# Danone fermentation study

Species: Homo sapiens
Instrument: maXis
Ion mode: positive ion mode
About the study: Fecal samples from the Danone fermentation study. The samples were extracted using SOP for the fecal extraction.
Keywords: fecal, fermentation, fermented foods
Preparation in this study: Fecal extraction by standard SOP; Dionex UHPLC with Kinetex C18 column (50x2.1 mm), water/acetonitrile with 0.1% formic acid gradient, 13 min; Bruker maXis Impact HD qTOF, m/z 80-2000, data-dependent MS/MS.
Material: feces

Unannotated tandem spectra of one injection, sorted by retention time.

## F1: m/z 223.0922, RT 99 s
m/z:
97.1001 105.0326 109.0664 122.0350 127.0370 127.9971 149.0320 167.0199 172.9480 179.0292 181.0343 181.0854 198.9502 200.0486 202.1104 214.9983 218.9525 223.0937
Intensity:
8 14 11 6 6 10 10 6 6 9 7 8 8 6 13 6 7 100

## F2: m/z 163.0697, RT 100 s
m/z:
105.0118 105.0322
Intensity:
13 100

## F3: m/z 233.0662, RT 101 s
m/z:
105.0314 123.0478 133.9786 157.0860 168.8624 169.0463 170.0218 175.9150 179.0018 194.9395 209.0579 210.1262 215.0196
Intensity:
100 39 33 23 26 16 21 19 21 22 19 40 37

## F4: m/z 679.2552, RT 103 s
m/z:
244.0946 267.0526 337.1048 338.1043 365.0795 365.1354 366.1370 367.1384 497.1471 505.1150 677.1809
Intensity:
2 3 42 12 4 100 26 7 2 2 3

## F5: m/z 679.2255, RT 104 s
m/z:
127.0378 226.9954 331.2173 336.7824 337.0687 337.1033 338.1082 340.2699 365.1346 366.0672 366.1369 367.1335 368.1390 374.0769 407.0619 416.7765 470.7537 634.3605
Intensity:
2 2 2 3 6 65 6 2 100 2 21 2 2 2 3 2 2 2

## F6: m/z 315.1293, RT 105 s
m/z:
105.0329 149.0586 150.0613
Intensity:
12 100 15

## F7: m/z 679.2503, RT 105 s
m/z:
147.0473 185.0766 334.1133 335.1660 335.2280 337.1046 338.1121 343.0431 365.1348 366.1344 367.1446 501.1597
Intensity:
3 2 2 2 2 55 8 3 100 19 5 2

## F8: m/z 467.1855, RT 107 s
m/z:
101.9800 147.0364 161.0167 170.9785 239.0091 250.0797 267.1136 273.1123 285.1090 293.0771 293.9843 298.0509 312.1586 313.0592 337.1006 365.1238 448.1348 467.1895
Intensity:
7 8 8 10 9 8 8 8 8 10 9 8 8 10 8 9 8 100

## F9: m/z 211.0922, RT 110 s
m/z:
105.0280 106.0359 124.9646 135.0750 137.9628 149.0586 149.1092 149.9818 150.0617 151.1618 167.0694 168.9524 175.0955 177.0906 180.9994 187.0327 195.1506 211.0957
Intensity:
26 7 5 5 5 100 4 5 8 4 4 4 6 6 4 4 4 11

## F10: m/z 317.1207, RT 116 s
m/z:
102.0899 103.0926 105.0319 149.0585 150.0631 167.0694 177.0595 182.0597 194.0570 197.0804 209.0804 220.0711 227.0934 263.0954
Intensity:
5 2 16 100 9 2 2 3 5 6 6 2 3 2

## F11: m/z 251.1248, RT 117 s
m/z:
116.1044 168.0055 181.0403 215.0202 216.0296 217.0229 221.0897 234.0738 235.1425 251.1272
Intensity:
5 9 5 4 5 4 5 6 6 100

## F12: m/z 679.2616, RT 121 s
m/z:
194.0099 197.0797 337.1046 338.1092 339.1086 364.9817 365.0103 365.1349 366.1383 367.1379 463.0413 567.9014
Intensity:
2 2 56 19 4 2 2 100 13 6 2 2

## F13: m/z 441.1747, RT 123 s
m/z:
87.0391 96.0181 114.0539 138.0623 159.0904 184.0630 204.0781 219.0675 233.0811 254.1154 267.0572 295.0891 315.1264 327.8605 357.0733 394.1276 438.1716 441.1747
Intensity:
4 4 5 5 5 6 4 4 18 4 4 5 4 5 4 4 5 100

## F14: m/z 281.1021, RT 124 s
m/z:
127.0359 146.9972 153.0544 167.0708 169.0478 170.0564 185.0794 201.0025 201.0316 203.0733 219.0616 223.0569 224.0508 232.0555 259.0625 263.0925 268.0698 277.0717
Intensity:
17 27 28 18 22 25 50 18 16 14 19 31 16 45 68 25 100 22

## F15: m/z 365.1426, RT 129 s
m/z:
167.0465 177.0947 181.0876 185.1129 194.0662 212.1317 248.0187 273.0577 275.1631 277.1061 282.8811 299.0251 300.1142 307.0852 323.0217 348.1610 363.1581 363.3206
Intensity:
10 10 16 11 11 14 11 12 12 15 15 23 12 11 11 17 100 11

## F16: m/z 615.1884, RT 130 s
m/z:
125.0932 142.0879 163.0385 221.0868 289.0751 301.0703 315.0895 330.8334 337.0484 337.1045 338.1084 387.1314 399.3824 427.1725 452.0650 455.1519 579.2271 602.5405
Intensity:
3 4 3 4 4 15 3 3 4 100 24 4 4 6 3 3 3 4

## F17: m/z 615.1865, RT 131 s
m/z:
149.0529 167.0657 181.1102 184.0016 249.0573 261.0609 263.0915 301.0690 302.0688 305.1455 337.1038 338.1066 374.1168 384.1038 392.2080 451.0542 470.1463 520.1251
Intensity:
3 2 2 3 2 2 3 12 3 3 100 18 4 2 3 3 4 2

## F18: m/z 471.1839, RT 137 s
m/z:
131.9786 146.0226 149.0667 185.0399 192.0359 232.0784 233.0751 235.0876 237.0431 257.1205 306.1190 311.0882 375.1631 379.1063 414.0297 417.2360 469.1659 471.1850
Intensity:
8 7 8 9 7 6 8 8 9 7 6 8 6 8 6 7 26 100

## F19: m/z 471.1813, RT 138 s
m/z:
74.9405 154.0616 181.0483 201.0415 210.0789 231.1044 232.0639 234.0842 235.0920 249.1069 261.1152 283.1589 345.0743 369.1396 427.0819 469.1412 469.1647 471.1828
Intensity:
2 3 4 4 2 3 2 15 3 3 4 4 4 2 3 2 3 100

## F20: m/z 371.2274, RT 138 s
m/z:
85.0258 87.0428 89.0585 107.0663 133.0852 177.1103 179.0758 180.0345 221.1344 239.9743 244.0969 244.8642 283.1851 309.1937 327.0870 327.1940 354.1609 371.2241
Intensity:
6 5 99 10 92 50 6 5 16 7 6 7 8 6 6 11 6 100

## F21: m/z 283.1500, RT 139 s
m/z:
81.0712 101.0627 105.0717 123.1153 151.0732 152.0759 153.0565 175.1085 178.9916 191.1060 197.0349 209.2571 217.0837 250.0988 265.1160 265.1444 281.1308 283.1499
Intensity:
4 9 4 5 4 4 4 6 5 6 5 4 4 4 10 11 5 100

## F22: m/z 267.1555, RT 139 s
m/z:
145.0595 146.0719 160.0585 161.0976 170.0690 174.0348 189.0873 199.9951 200.1528 217.0356 223.0670 228.0890 245.0844 247.0979 249.1120 250.1146 260.0642 267.1559
Intensity:
9 8 8 7 8 7 10 7 9 8 15 8 7 9 85 18 9 100

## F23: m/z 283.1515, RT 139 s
m/z:
84.9591 108.0395 123.1143 145.0480 149.0124 150.0672 154.9405 185.0091 185.1200 187.0344 218.1206 252.0261 261.0352 265.1381 267.0328 272.0981 281.1385 283.1518
Intensity:
3 4 3 3 5 3 3 3 3 4 4 4 4 12 4 4 7 100

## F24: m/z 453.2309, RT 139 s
m/z:
136.9292 149.0615 150.0459 172.1088 181.0466 212.1272 265.1345 273.0761 357.9948 361.1920 378.0166 402.1107 405.0665 409.1288 409.1895 435.2163 436.2145 453.2293
Intensity:
5 5 7 6 5 6 6 7 5 6 5 5 5 6 7 14 5 100

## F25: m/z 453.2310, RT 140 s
m/z:
101.0570 137.0554 140.0646 149.0671 150.0876 155.0336 215.0407 288.9555 337.1154 349.1294 365.1119 386.0984 405.1496 435.1706 435.2133 441.1176 451.2225 453.2280
Intensity:
5 5 11 7 5 6 7 5 5 5 5 6 5 7 26 5 9 100

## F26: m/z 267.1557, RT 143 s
m/z:
91.0518 102.0052 104.0725 121.0998 123.0814 157.1225 173.0946 181.1081 195.0247 197.0145 208.0973 209.0904 222.1141 239.0119 241.1051 248.0741 249.1058 267.1555
Intensity:
2 2 3 3 3 3 3 3 2 3 3 2 3 5 2 4 4 100

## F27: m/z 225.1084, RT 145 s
m/z:
83.0480 105.0303 124.0374 135.0802 139.0696 140.9865 143.1035 145.0144 148.9193 149.1269 163.1152 179.1055 183.0995 187.0604 189.0891 207.1430 216.0873 225.1113
Intensity:
13 15 8 11 9 8 9 12 8 7 17 8 8 9 7 21 8 100

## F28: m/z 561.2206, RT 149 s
m/z:
193.0427 195.0319 213.0387 231.0523 249.0681 250.0662 337.1026 338.1044 385.0623 387.1282 388.1389 389.1282 405.1246 440.1127 465.2733 523.2043 527.1629 561.2132
Intensity:
9 9 24 46 91 15 86 15 10 100 20 20 13 11 9 10 13 14

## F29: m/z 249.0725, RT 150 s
m/z:
97.0601 116.9581 128.0588 130.0316 140.9625 151.0350 153.0737 154.0635 157.1645 161.0976 174.0524 191.0708 193.0885 195.0787 205.0802 206.1517 243.0616 249.0709
Intensity:
3 4 3 4 4 4 3 3 4 3 3 3 3 6 3 3 3 100

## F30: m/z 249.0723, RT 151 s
m/z:
96.0518 102.9682 105.0332 109.0610 119.0060 170.0812 173.0973 182.0392 183.0771 189.0855 191.0269 205.1198 220.0731 222.0599 231.1000 232.1612 241.1089 249.0739
Intensity:
6 5 5 6 5 7 6 7 6 8 5 7 7 6 7 8 11 100

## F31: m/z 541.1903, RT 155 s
m/z:
195.0990 205.0466 235.0923 267.1572 301.1693 309.3706 329.0830 333.1841 337.1041 338.1068 379.1723 437.0545 479.1917 481.1631 497.2588 498.5017 523.2737 541.1926
Intensity:
4 5 4 4 3 3 7 3 8 3 4 3 11 4 3 3 3 100

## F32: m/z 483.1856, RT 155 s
m/z:
85.0272 120.0819 132.0513 145.0511 157.0475 187.0763 189.0716 192.0790 205.0852 207.1004 219.1069 231.0975 249.1089 303.1150 321.1320 421.0065 459.5149 481.2621
Intensity:
5 3 5 14 4 6 4 5 12 15 5 4 3 5 15 3 4 100

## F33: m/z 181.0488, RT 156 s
m/z:
97.9704 105.0303 121.1019 123.0630 126.0987 131.0004 136.0778 137.0341 138.0282 139.9602 149.0104 157.0527 159.9649 164.0715 165.0891 170.9618 179.0545 181.0477
Intensity:
3 5 5 6 4 5 6 5 3 4 4 4 6 4 3 6 5 100

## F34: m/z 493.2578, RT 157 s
m/z:
105.0299 127.0377 151.0392 153.0520 154.0631 163.0633 185.0799 186.0794 227.0848 249.0787 265.1522 267.1557 281.1107 281.1404 334.1083 435.1892 435.2290 493.2611
Intensity:
19 28 68 41 22 20 100 19 15 33 15 38 15 33 14 17 27 96

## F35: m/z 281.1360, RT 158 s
m/z:
99.0786 114.0641 127.1113 139.0341 145.1023 151.0806 161.1002 165.0905 183.0820 201.0026 221.9927 233.1128 249.0374 251.1003 251.1303 263.1782 279.1181 281.1346
Intensity:
6 7 7 13 7 8 7 17 7 6 7 8 6 8 16 6 7 100

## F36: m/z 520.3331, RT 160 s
m/z:
89.0569 133.0858 134.0891 177.1104 181.0520 207.1004 221.1375 239.1468 267.0506 292.1206 337.1012 445.1472 459.2795 481.0642 498.4948 503.3036 504.2997 520.3271
Intensity:
23 44 11 12 11 7 9 9 9 7 20 8 7 8 9 86 22 100

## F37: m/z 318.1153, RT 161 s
m/z:
85.0269 105.0324 106.0343 129.0523 149.0592 150.0615 183.1035 207.0646 225.0785 236.0844 243.0879 245.0866 246.0862 285.0928 287.1165 309.0792 309.1130 318.1175
Intensity:
30 26 12 13 100 66 11 12 22 13 29 27 18 14 26 12 18 40

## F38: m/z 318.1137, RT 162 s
m/z:
83.0825 149.0573 150.0605 169.0739 171.0399 174.0365 183.0799 221.1526 225.0801 232.0297 237.1142 246.0631 267.0919 285.1032 287.1204 309.1070 316.2180 318.1161
Intensity:
11 100 80 10 11 15 10 10 13 9 9 12 10 10 14 14 10 20

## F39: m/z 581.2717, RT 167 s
m/z:
265.1380 267.1557 268.1597 337.1017 338.0989 523.2695
Intensity:
4 100 16 13 2 2

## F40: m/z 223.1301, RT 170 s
m/z:
97.0681 99.0422 105.0238 105.0429 109.0659 140.0682 150.0571 151.0698 160.0790 160.9874 163.1088 179.1064 185.0012 191.0604 202.0762 203.0790 205.0744 223.1285
Intensity:
5 7 4 5 4 4 5 7 4 5 9 4 5 6 7 4 4 100

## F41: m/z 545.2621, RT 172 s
m/z:
153.0010 168.0966 205.0842 256.1197 261.1734 267.1548 285.1330 286.1375 291.1104 301.1050 319.1206 337.1042 338.1066 451.0469 454.9338 498.5022 543.2757 543.3231
Intensity:
7 6 7 6 6 7 27 8 6 12 8 100 21 8 7 9 11 10

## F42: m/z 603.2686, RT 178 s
m/z:
181.0487 209.0472 227.0587 245.0695 246.0740 263.0790 264.0828 415.1636 416.1682 417.1704 433.1729
Intensity:
4 6 17 34 4 36 3 100 20 4 4

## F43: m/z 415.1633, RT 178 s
m/z:
114.0679 153.0193 162.0432 163.0333 181.0508 203.0887 207.0561 209.0481 227.0595 245.0700 246.0803 263.0797 263.1321 365.1094 380.1663 413.1503 413.2133 415.1622
Intensity:
4 10 4 16 9 5 4 8 27 72 8 79 7 4 6 5 5 100

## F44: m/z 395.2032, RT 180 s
m/z:
124.0887 165.0912 179.0687 187.0981 209.1483 222.1138 259.1850 279.1182 296.0848 302.1187 325.2194 335.0902 349.9177 363.0880 378.1303 380.2803 393.1868 395.2044
Intensity:
6 9 7 7 7 6 11 9 6 7 8 6 11 7 6 7 11 100

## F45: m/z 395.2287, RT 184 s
m/z:
89.0583 102.0678 107.0682 133.0677 133.0869 144.0765 146.0929 149.0614 155.1002 166.0907 177.1102 188.1037 199.1248 210.1173 221.1370 257.0940 265.1670 384.2370
Intensity:
100 7 10 11 29 39 7 8 10 21 18 27 6 16 14 7 8 6

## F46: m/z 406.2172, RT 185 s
m/z:
105.0333 133.0843 144.0565 144.0783 147.0638 151.0378 166.0866 188.1051 199.0766 210.1154 233.0847 319.1410 334.1035 395.2260 403.2081 403.7106 404.2135 406.2177
Intensity:
7 10 5 4 4 7 6 7 4 6 5 5 4 8 6 11 8 100

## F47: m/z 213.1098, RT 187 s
m/z:
93.0705 105.0340 106.0361 107.0334 111.0426 136.0453 138.1237 148.9943 149.0223 149.0586 150.0613 150.1314 150.1521 151.0630 151.1238 197.0767 200.0431 213.1106
Intensity:
2 30 30 4 3 3 2 3 3 49 100 2 2 4 2 3 3 20

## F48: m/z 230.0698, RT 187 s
m/z:
77.0366 95.0474 105.0325 106.0359 145.0162 149.0592 150.0617 160.9900 163.0278 179.0012 181.0371 197.0118 198.0147 207.0533 212.0979 215.0224 225.0643 230.0696
Intensity:
5 3 66 7 4 17 12 8 10 14 8 24 2 6 3 33 7 100

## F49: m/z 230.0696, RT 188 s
m/z:
77.0376 95.0488 105.0323 106.0349 145.0161 149.0587 150.0613 160.9906 163.0261 179.0013 181.0387 197.0113 207.0545 212.0985 215.0223 216.0241 225.0622 230.0692
Intensity:
4 3 57 8 2 14 13 7 7 13 5 26 6 4 35 4 6 100

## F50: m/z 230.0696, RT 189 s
m/z:
77.0378 95.0471 105.0319 106.0354 145.0155 149.0591 150.0621 160.9909 163.0276 179.0013 180.0040 181.0390 197.0119 207.0534 212.0968 215.0225 225.0640 230.0699
Intensity:
2 3 57 6 2 17 14 6 9 15 2 6 24 4 3 26 7 100

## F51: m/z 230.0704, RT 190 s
m/z:
77.0374 105.0321 106.0368 145.0174 149.0584 150.0626 151.0689 160.9894 163.0291 179.0010 181.0392 197.0111 207.0522 212.0975 215.0218 216.0273 225.0620 230.0705
Intensity:
4 49 7 5 14 6 3 8 8 10 3 28 10 4 23 6 6 100

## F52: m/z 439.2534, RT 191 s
m/z:
87.0427 89.0574 133.0840 144.0772 149.0602 155.1004 166.0894 177.1121 188.1044 199.1259 210.1148 215.0215 221.1373 230.0717 233.0781 265.0153 437.1289 437.2538
Intensity:
3 11 17 5 2 3 11 10 6 2 3 2 4 3 100 2 4 4

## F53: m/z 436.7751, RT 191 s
m/z:
89.0585 107.0694 133.0843 144.0782 165.0925 166.0898 177.1128 217.0938 221.1354 225.1447 233.0763 239.0006 243.1528 283.0310 405.4875 428.2617 434.7310 435.2358
Intensity:
100 11 30 14 11 18 53 14 16 16 20 12 18 17 11 16 16 27

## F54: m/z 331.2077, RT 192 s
m/z:
105.0304 149.0586 150.0642 160.9729 167.0651 211.0858 217.0777 219.2330 227.0869 228.0863 229.0818 230.0701 232.2009 238.0790 309.1466 314.2186 329.1899 331.2088
Intensity:
2 58 6 2 3 3 2 2 1 1 1 6 1 2 2 2 7 100

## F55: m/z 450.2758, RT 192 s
m/z:
80.0529 87.0414 89.0583 90.0624 102.0661 124.0803 131.0672 133.0837 146.0954 155.0669 155.0995 177.1111 178.1159 199.1248 221.1377 243.1501 265.1620 439.2469
Intensity:
21 7 95 7 13 22 8 100 18 8 60 72 6 25 20 7 12 8

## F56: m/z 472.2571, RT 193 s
m/z:
89.0575 133.0883 166.0903 177.1104 188.1028 210.1165 232.1272 254.1469 263.1227 265.1423 439.2625 461.2673 461.7666 469.2462 469.7497 470.2507 470.2796 472.2574
Intensity:
14 4 6 5 10 8 5 7 4 7 3 13 5 28 17 7 4 100

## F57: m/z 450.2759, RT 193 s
m/z:
80.0539 89.0580 101.0593 102.0668 124.0809 131.0694 133.0848 146.0920 149.0660 155.0968 168.1055 177.1112 178.1150 199.1256 215.0198 221.1385 233.0759 265.1651
Intensity:
8 34 6 12 12 10 100 13 7 20 7 51 10 26 14 20 13 11

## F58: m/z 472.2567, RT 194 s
m/z:
89.0582 131.0507 133.0841 134.0943 151.0482 166.0893 177.1065 188.1050 221.1150 233.0773 261.1092 263.1241 442.0231 461.2734 469.2452 469.7482 470.2458 472.2581
Intensity:
15 3 14 4 3 11 5 6 4 22 13 6 3 8 14 9 4 100

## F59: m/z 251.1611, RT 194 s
m/z:
121.0606 137.0105 147.0482 153.1259 165.0818 166.9935 190.1324 193.1216 196.0868 203.0570 205.0615 205.0786 206.0518 227.0105 229.0745 235.1310 237.0703 251.1637
Intensity:
5 8 5 7 5 5 8 6 7 6 6 8 6 6 5 5 5 100

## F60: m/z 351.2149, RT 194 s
m/z:
110.0674 143.0556 167.0542 207.1425 228.0863 230.0660 238.0559 244.0854 293.1346 317.2154 324.0547 330.0417 332.2218 333.2075 335.2257 349.1612 349.1974 351.2126
Intensity:
6 5 5 6 5 5 5 6 14 5 7 7 6 13 7 15 6 100
